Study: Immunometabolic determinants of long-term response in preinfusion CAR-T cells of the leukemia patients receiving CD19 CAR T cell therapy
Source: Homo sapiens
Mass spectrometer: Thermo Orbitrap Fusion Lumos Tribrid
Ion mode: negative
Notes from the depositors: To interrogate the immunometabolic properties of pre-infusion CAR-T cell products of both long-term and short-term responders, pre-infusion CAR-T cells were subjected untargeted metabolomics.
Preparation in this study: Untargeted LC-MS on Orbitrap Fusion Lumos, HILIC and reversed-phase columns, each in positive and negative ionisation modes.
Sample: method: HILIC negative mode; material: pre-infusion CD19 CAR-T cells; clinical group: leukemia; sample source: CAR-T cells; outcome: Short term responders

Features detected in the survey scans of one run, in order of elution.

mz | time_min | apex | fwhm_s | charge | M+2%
194.9398 | 6.47 | 2.8e4 | 7 | - | -
246.0329 | 6.47 | 2.8e4 | 5 | - | -
257.9605 | 6.47 | 2.8e4 | 7 | - | -
287.9116 | 6.47 | 2.5e4 | 6 | - | -
272.8831 | 6.47 | 2.5e4 | 4 | - | -
154.9474 | 6.48 | 2.6e5 | 8 | - | -
256.9610 | 6.48 | 2.0e5 | 7 | - | -
254.9609 | 6.48 | 1.9e5 | 7 | - | -
292.8915 | 6.48 | 1.8e5 | 6 | - | -
210.9313 | 6.48 | 1.6e5 | 6 | - | -
314.9281 | 6.48 | 1.4e5 | 5 | - | -
271.0546 | 6.48 | 1.2e5 | 7 | 1 | -
310.9021 | 6.48 | 1.0e5 | 7 | - | -
233.9242 | 6.48 | 9.8e4 | 7 | - | -
96.9763 | 6.48 | 8.4e4 | 9 | - | -
292.9458 | 6.48 | 7.9e4 | 7 | - | -
313.9311 | 6.48 | 7.8e4 | 4 | - | -
234.9215 | 6.48 | 7.6e4 | 7 | - | -
276.9428 | 6.48 | 6.8e4 | 6 | - | -
334.9384 | 6.48 | 6.5e4 | 7 | - | -
360.0425 | 6.48 | 5.8e4 | 6 | - | -
76.9700 | 6.48 | 5.3e4 | 11 | - | -
374.8945 | 6.48 | 4.8e4 | 5 | - | -
293.8910 | 6.48 | 4.3e4 | 7 | - | -
278.9974 | 6.48 | 4.3e4 | 6 | - | -
338.9637 | 6.48 | 4.2e4 | 5 | - | -
209.9339 | 6.48 | 4.1e4 | 5 | - | -
395.1437 | 6.48 | 3.7e4 | 6 | - | -
315.9275 | 6.48 | 3.4e4 | 3 | - | -
252.9785 | 6.48 | 3.2e4 | 6 | - | -
198.9911 | 6.48 | 2.8e4 | 8 | - | -
78.9590 | 6.48 | 2.8e4 | 9 | - | -
286.9508 | 6.48 | 2.8e4 | 6 | - | -
124.0768 | 6.48 | 2.8e4 | 10 | - | -
328.9590 | 6.48 | 2.5e4 | 5 | - | -
173.9575 | 6.49 | 1.1e5 | 7 | 1 | -
99.0088 | 6.49 | 9.0e4 | 17 | - | -
174.9546 | 6.49 | 7.3e4 | 7 | - | -
236.9528 | 6.49 | 4.9e4 | 7 | - | -
278.0004 | 6.49 | 4.3e4 | 6 | - | -
